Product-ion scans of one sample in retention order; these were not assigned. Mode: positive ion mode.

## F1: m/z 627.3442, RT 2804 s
161.0602 5
198.9825 6
203.1690 3
339.3395 51
340.3008 100
341.2920 74
342.3361 22
344.1299 5
358.1197 4
361.9794 8

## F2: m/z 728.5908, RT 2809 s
184.0727 14
252.2677 20
253.2711 17
254.2746 7
264.2678 87
265.2711 100
266.2743 30
282.2783 9
283.2822 9
548.5296 10

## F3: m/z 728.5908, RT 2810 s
264.3014 4
536.6179 6
546.5735 20
547.5793 52
548.5854 100
549.5714 5
550.5759 10
564.5912 6
565.5988 25
566.5670 47

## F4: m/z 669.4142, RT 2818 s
169.0951 34
199.0270 39
377.0645 16
543.3544 29
565.3001 32
571.4376 26
591.5024 34
610.5626 34
616.4391 24
652.6437 100

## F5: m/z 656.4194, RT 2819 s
443.1758 6
499.2382 100
555.3012 65
611.3635 15

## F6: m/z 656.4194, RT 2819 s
135.1597 5
261.2304 12
332.2842 6
341.3094 10
387.4701 6
483.7314 3
530.0881 5
575.5590 6
611.4270 100
638.5757 13

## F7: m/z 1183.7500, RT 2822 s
503.5105 25
601.2500 40
765.8677 25
905.5665 28
964.6475 34
974.0697 36
1045.5564 21
1076.3895 21
1124.2137 24
1165.8477 100

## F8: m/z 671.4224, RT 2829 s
312.2657 28
361.3050 18
385.3077 100
402.4301 21
540.8856 15
545.6365 61
612.5150 69
613.4478 53
653.5497 58
654.5209 20

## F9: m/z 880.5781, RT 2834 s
183.9899 100
373.3098 7
487.2291 13
530.3082 5
552.2365 56
553.2775 10
695.5079 13
735.4993 5
793.4143 11
837.5374 6

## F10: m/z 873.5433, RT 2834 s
184.0727 30
252.2684 6
264.2679 100
265.2712 56
269.2254 10
282.2782 7
287.2360 12
327.2883 19
343.2614 10
613.5148 7

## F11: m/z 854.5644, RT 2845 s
184.1242 82
497.3239 5
669.7086 6
671.5914 24
767.5167 32
776.8822 9
794.7097 9
795.5787 100
798.7013 10
836.7820 8

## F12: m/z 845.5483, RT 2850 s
269.3116 12
505.3141 20
550.4125 16
558.9495 12
585.6346 100
601.6877 13
639.5413 11
660.4850 31
704.5386 21
758.6274 19

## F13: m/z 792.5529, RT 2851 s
184.0487 100
262.2223 20
374.1390 9
509.3951 20
532.5508 13
651.2651 22
658.5070 10
731.5640 15
733.5590 11
762.8440 11

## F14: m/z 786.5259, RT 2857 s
120.9657 25
164.0076 42
184.0726 99
601.5158 19
623.4918 23
627.4715 13
644.4706 9
645.4764 100
725.4487 17
743.4550 25

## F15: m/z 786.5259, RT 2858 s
184.0094 29
389.3752 11
503.2486 18
645.5130 39
663.6265 17
699.2820 24
742.4773 41
743.4762 100
768.5521 37
769.5051 24

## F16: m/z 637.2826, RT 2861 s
99.0261 4
147.1164 2
189.1633 1
311.0858 1
369.1636 1
371.0456 13
393.0662 2
449.1298 19
581.2365 1
637.2859 100

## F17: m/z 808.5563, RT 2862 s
184.1109 22
421.4234 31
482.3787 100
601.7226 40
623.5211 26
654.7148 20
665.8569 18
667.7188 76
699.4412 19
747.5011 32

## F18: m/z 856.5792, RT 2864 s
184.0238 100
207.8723 7
286.9748 11
551.5676 5
649.5999 14
671.5833 45
674.1063 4
758.5935 6
769.5507 23
838.6680 10

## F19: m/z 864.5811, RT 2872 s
184.0016 100
480.5656 9
554.2958 11
599.6337 6
681.5308 10
763.5604 11
766.6217 7
784.6317 19
834.6906 7
846.6562 18

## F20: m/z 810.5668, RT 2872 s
184.0727 100
291.2956 4
339.2885 14
440.8959 4
501.2816 4
587.6003 4
592.6024 4
625.5150 15
689.6610 4
712.4186 6

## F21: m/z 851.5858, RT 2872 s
93.0697 4
95.0852 4
102.0547 100
107.0851 3
109.1006 4
121.1007 4
135.1157 3
184.0726 29
279.2668 11
324.2891 3

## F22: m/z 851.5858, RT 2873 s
324.2950 25
385.3727 20
496.2468 7
566.2323 23
607.5958 100
666.6145 3
732.6549 10
793.2448 3
806.6536 26
833.7627 8

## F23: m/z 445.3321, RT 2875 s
165.0149 1
170.0808 8
205.9782 21
240.2679 5
242.2473 3
362.2119 58
427.4716 5
428.3281 100
429.1318 14
445.3333 31

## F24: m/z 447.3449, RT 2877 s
85.0491 12
99.0648 9
141.0299 56
149.0144 10
288.2805 12
289.0812 100
307.2046 26
364.2390 29
430.2641 44
431.2145 9

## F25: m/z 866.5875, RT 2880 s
184.0530 100
258.0397 38
648.3357 37
674.5668 36
683.4430 39
779.4955 45
786.5785 68
807.6277 48
826.7073 42
848.5642 66

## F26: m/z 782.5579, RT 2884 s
183.9758 100
185.0873 30
186.0908 11
341.2920 2
477.2966 1
494.4636 1
599.3498 4
641.6047 7
723.7227 3
764.5958 2

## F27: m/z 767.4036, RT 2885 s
268.2690 3
304.7556 3
465.1929 3
584.4532 3
598.6401 3
626.4631 100
627.3113 11
643.6891 8
724.7003 5
749.5444 4

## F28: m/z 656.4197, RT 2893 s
443.1758 4
499.2383 100
555.3013 68
611.3636 16

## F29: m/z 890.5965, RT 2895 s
258.1879 38
633.6643 66
651.7405 17
691.4718 81
705.6522 65
789.4492 100
792.6039 23
832.5557 17
845.6182 38
872.9453 36

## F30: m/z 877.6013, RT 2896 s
565.5476 13
605.2200 12
609.2917 17
633.5676 100
640.5642 11
818.6934 24
832.6150 12
835.3019 17
858.8357 12
859.5596 31

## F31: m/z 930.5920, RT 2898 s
279.8377 36
651.5160 43
663.4308 57
704.8773 37
747.4161 35
843.5409 63
898.5177 39
911.8253 40
912.7063 100
920.8339 42

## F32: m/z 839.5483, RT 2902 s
342.3756 3
498.1634 3
651.6733 5
652.6141 20
653.6340 28
654.6277 100
739.8147 4
740.9280 4
741.7540 15
821.5909 5

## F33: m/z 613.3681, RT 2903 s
443.1747 2
444.1794 8
445.1818 10
499.2354 6
500.2418 50
501.2447 100
556.3037 5
557.3069 25
613.3698 2

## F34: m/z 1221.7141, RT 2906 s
443.4629 5
499.2396 37
555.2499 39
611.3003 100
858.8937 2
994.8864 2
1161.7473 4
1164.0996 4
1189.9077 2
1212.5548 4

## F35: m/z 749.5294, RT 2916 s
95.0847 8
155.0102 5
184.0726 100
185.0763 11
283.2430 8
293.2253 10
311.2359 34
341.3048 12
367.2602 8
577.5142 8

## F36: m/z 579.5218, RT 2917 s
134.9810 5
198.1801 5
239.2313 10
240.3015 12
248.2934 6
265.2829 18
266.1753 35
267.2552 6
523.4489 8
579.5270 100

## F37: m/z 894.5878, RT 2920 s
651.5295 34
652.5033 2
709.5916 4
757.4243 15
796.6183 6
807.5372 4
835.1504 3
836.4618 100
855.4017 2
876.6405 4

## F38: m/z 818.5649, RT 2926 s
184.0383 100
354.2730 10
398.1676 27
650.5802 3
651.6160 5
692.7469 3
720.5994 23
721.5918 3
785.4174 3
800.6549 5

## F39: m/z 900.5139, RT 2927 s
528.3707 5
572.1938 6
616.4272 10
713.6631 9
714.4556 7
715.5140 100
716.6744 8
733.7095 5
802.5632 34
813.5742 25

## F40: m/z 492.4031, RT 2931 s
125.0152 8
127.0118 100
149.0223 28
165.0271 8
180.0652 9
181.0585 79
209.0529 29
222.0845 29
284.2936 73
474.3268 17

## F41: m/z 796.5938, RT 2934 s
95.0852 9
109.1008 5
184.0726 100
265.2520 6
266.2552 5
339.2878 17
577.5165 9
578.5193 22
579.5231 77
625.5143 8

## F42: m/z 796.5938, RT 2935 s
428.4710 26
579.5222 20
604.5833 27
616.6835 67
634.7390 37
698.5718 86
736.7709 28
760.5194 25
769.2698 52
796.6017 100

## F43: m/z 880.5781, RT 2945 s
184.0213 100
496.6010 7
552.6185 7
570.4736 17
695.5515 9
725.4961 5
782.4674 6
793.5607 12
800.5399 11
862.4789 20

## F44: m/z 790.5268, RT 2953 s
184.0130 10
524.3345 3
604.5828 3
605.5990 13
647.5590 7
648.5635 11
649.5529 100
650.5540 3
651.5703 2
692.5748 9

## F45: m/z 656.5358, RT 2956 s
171.0524 14
186.0591 14
199.0343 15
311.2448 11
344.2330 14
471.4738 15
593.5835 32
611.4067 100
638.4960 32
639.6053 15

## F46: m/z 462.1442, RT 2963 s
95.0854 10
140.9946 11
149.0445 54
150.0433 19
197.0201 23
225.0427 7
341.0167 22
342.0171 79
359.0280 39
360.0274 100

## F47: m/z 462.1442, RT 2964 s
123.0303 1
141.0298 1
178.9780 2
196.8641 8
267.2555 5
290.2076 1
433.2265 2
445.4143 11
446.1089 100
446.8904 2

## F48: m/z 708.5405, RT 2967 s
183.9861 100
184.9740 30
185.9563 12
480.2422 1

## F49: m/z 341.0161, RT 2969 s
95.1094 4
109.1432 3
123.0653 2
135.1354 1
249.2555 3
267.2477 6
285.3195 10
323.3579 3
325.0025 100
325.9213 12

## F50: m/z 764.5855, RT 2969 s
91.0542 2
95.0853 3
184.0728 100
266.2837 10
370.2728 6
401.2676 4
420.2856 3
579.5233 7
623.4974 13
666.4590 5

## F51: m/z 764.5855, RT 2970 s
184.1220 42
283.2578 22
352.6775 53
364.2829 22
579.6511 27
623.5547 100
666.2502 76
666.9008 20
706.6841 34
746.4536 32

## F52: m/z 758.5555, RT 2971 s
184.0707 100
185.0895 75
186.0783 13
216.1107 3
280.9853 12
418.0727 9
497.4761 9
534.3640 6
715.6434 5
740.5406 4

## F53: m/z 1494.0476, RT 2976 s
706.7065 100
707.5330 85
787.5958 75
788.7604 56
802.7043 32
842.2759 90
971.6726 51
972.7213 27
1457.9368 35
1476.6962 47

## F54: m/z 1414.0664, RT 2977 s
706.6007 82
707.5598 100
708.5432 24
720.5753 12
721.5731 14
722.5563 4
889.5884 4
890.6306 8
1354.0321 4
1355.1224 2

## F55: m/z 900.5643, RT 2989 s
291.0851 5
528.1597 9
536.2551 9
572.4675 8
714.9338 24
715.5902 100
802.7386 35
804.0399 6
813.6010 6
882.7310 16

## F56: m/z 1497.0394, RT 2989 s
610.1011 14
707.6080 14
790.7911 19
794.6852 51
872.6224 19
977.6063 100
978.5156 31
982.4429 14
1377.9984 16
1421.9037 16

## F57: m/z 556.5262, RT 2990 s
271.0036 10
303.0678 5
319.3466 11
341.3965 15
348.4138 9
458.2959 10
500.2823 100
501.3271 23
539.5142 24
543.0350 7

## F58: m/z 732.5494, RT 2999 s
184.0412 100
185.0125 56
316.3461 20
377.2709 47
395.3407 71
566.2272 75
570.4242 52
634.6749 71

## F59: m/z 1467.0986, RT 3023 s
732.5830 53
733.5729 100
734.5566 99
735.5532 32
746.6868 7
747.7090 15
748.6888 16
749.6185 5
916.6471 5
917.6898 7

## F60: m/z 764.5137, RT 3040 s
184.1756 15
242.7498 7
298.0238 18
623.5432 100
666.5381 58
746.5692 10
747.9370 29

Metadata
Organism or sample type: Mus musculus
MS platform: LTQ Orbitrap Velos
Preparation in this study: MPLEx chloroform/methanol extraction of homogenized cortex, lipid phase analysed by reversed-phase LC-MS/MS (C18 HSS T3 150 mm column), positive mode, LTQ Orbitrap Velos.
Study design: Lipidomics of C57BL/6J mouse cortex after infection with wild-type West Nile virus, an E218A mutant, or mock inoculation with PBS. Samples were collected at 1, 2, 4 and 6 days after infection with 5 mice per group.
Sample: time: 2 days; treatment: mock (PBS); extract: MPLEx chloroform/methanol, lipid phase; material: brain cortex; strain: C57BL/6J; method: LC-MS/MS lipidomics, positive mode, C18 150 mm
Project: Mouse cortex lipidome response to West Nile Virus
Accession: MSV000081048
